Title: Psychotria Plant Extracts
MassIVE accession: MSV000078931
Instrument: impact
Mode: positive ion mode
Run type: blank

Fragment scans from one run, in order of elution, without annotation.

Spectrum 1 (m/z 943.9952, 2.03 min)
358.2418|23  652.8569|22  771.6007|24  841.6315|31  849.2704|39
882.4225|25  908.4963|19  922.9751|29  928.1885|16  943.9919|100

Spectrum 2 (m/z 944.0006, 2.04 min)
128.9453|70  404.9204|100  423.8438|59  432.8606|62  453.4946|67
466.9266|59  507.4883|77  658.9678|64  691.0932|64  901.9203|67

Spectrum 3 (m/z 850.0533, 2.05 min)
245.9501|27  247.0156|29  322.9115|26  451.9489|26  521.0010|34
544.9617|27  563.9681|38  656.9410|26  808.0066|100  808.9836|37

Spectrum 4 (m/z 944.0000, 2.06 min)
386.4721|71  424.9882|59  455.7690|66  507.5060|100  507.9949|68
509.6875|87  509.9301|68  556.8033|77  595.4698|61  923.0101|73

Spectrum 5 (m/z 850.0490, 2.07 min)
173.9906|16  236.9599|17  240.9750|19  563.9817|16  655.9492|18
675.9304|21  808.0025|100  808.5931|20  808.9766|17  809.0240|36

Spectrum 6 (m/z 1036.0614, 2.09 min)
115.0359|24  130.9987|34  338.8618|26  402.3972|26  463.4153|25
526.5078|39  528.5010|26  772.6674|23  841.0476|26  944.0139|100

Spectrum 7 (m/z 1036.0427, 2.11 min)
116.0821|32  130.8620|36  189.0494|32  355.0614|30  463.1367|36
526.5077|100  526.9737|39  601.9420|29  790.0077|33  944.0040|52

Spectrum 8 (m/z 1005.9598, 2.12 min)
590.7826|29  690.0678|28  783.7380|35  789.9842|42  845.9432|46
902.6913|36  943.9799|100  944.0503|72  946.0020|32  1005.9491|59

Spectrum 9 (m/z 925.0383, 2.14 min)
433.9396|5  545.9584|4  565.9603|8  566.9318|4  677.9753|12
678.9850|5  789.9918|15  790.9995|5  922.0081|100  923.0149|34

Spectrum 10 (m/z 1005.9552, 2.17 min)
157.0426|100  294.8886|68  338.1364|75  493.5069|68  684.9897|52
699.4895|55  797.4256|47  944.0027|90  944.0865|53  1005.9482|60

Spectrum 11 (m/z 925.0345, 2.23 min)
247.9322|3  321.9297|3  453.9500|3  545.9420|3  565.9671|6
566.9612|3  677.9761|9  789.9984|12  922.0063|100  923.0133|40

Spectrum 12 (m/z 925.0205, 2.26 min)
245.9437|3  321.9275|3  454.9377|3  565.9641|7  677.9733|7
678.9850|3  789.9854|9  791.0034|3  922.0103|100  923.0078|30

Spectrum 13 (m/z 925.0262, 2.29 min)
321.9265|3  453.9493|6  543.9740|3  565.9633|5  566.9603|4
677.9731|9  678.9725|4  789.9944|12  922.0129|100  923.0139|34

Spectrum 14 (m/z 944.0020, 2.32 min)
350.9179|69  395.4798|91  408.4077|72  480.4805|72  507.9497|69
509.8759|72  637.6633|77  701.8548|100  725.7936|70  738.7301|64

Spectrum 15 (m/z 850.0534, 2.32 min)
161.0305|14  175.9915|14  486.3877|16  543.9647|15  695.9896|15
727.4782|16  805.1269|15  807.9960|100  809.0265|22  812.5477|16

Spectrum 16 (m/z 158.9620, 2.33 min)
106.9661|100  109.0449|74  139.9486|70  145.0709|67

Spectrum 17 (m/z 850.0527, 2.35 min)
327.9810|24  481.8990|19  500.9986|29  543.9567|28  567.9465|25
655.9494|18  655.9789|20  694.9647|24  807.9921|100  808.9911|20

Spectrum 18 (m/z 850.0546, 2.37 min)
155.9868|28  245.9280|26  320.9328|29  432.9223|27  543.9601|40
675.9750|33  675.9932|45  808.0014|100  809.0010|40  809.9914|28

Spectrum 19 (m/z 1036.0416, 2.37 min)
113.1247|27  115.0401|40  131.0039|32  518.7043|21  526.4914|100
526.7175|25  527.0198|24  528.4958|25  560.9105|21  580.6813|25

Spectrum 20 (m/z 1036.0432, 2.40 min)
113.1099|40  115.0392|39  155.8700|48  203.0562|35  495.4409|33
526.5007|100  526.9993|43  527.9972|33  921.9720|39  944.0063|40

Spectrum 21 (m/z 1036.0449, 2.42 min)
132.0028|36  149.0168|34  425.9684|36  427.9960|41  460.5016|51
526.5110|100  527.0190|30  533.5178|33  535.9755|32  943.9810|100

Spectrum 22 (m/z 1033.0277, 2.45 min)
115.0337|24  130.9986|26  459.9295|26  526.4922|100  526.9824|27
527.4976|30  528.9901|21  535.5163|21  873.8922|17  943.9939|50

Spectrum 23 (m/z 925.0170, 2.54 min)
321.9305|3  453.9536|5  565.9660|7  657.9617|4  677.9730|9
678.9628|4  789.9938|12  790.9855|3  922.0099|100  923.0118|35

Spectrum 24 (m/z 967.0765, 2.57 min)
155.9371|100  415.0100|63  415.0998|83  491.8724|60  555.5967|90
560.8964|73  789.9905|62  902.0153|77  922.0038|77  922.0383|98

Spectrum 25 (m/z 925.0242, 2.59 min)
321.9276|3  453.9457|5  545.9561|3  565.9637|8  657.9705|3
677.9736|18  789.9860|13  790.9876|3  922.0104|100  923.0134|37

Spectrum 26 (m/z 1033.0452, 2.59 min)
111.0535|27  115.0404|27  422.9303|27  482.9615|37  507.5105|27
526.5042|100  563.9647|34  690.2664|33  922.9797|28  943.9890|52

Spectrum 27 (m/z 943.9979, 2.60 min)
215.9169|25  319.9638|24  392.0163|29  394.0484|31  424.4951|22
442.4911|28  606.8788|21  669.9204|27  934.3699|21  944.0011|100

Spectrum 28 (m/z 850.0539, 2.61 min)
187.1522|27  228.9135|27  245.9498|31  254.9642|34  543.4338|31
655.9453|49  676.0674|36  678.0170|31  807.9993|100  808.9987|57

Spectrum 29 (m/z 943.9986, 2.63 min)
166.9796|34  404.4956|30  474.0060|27  510.0557|29  543.5729|23
677.9755|47  694.1462|25  704.7421|31  901.9733|30  943.9845|100

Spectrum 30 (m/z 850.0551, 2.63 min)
206.9374|18  276.9696|14  530.7723|16  563.9687|16  655.9756|16
658.8701|17  696.0563|18  808.0115|100  808.9883|21  809.9968|15
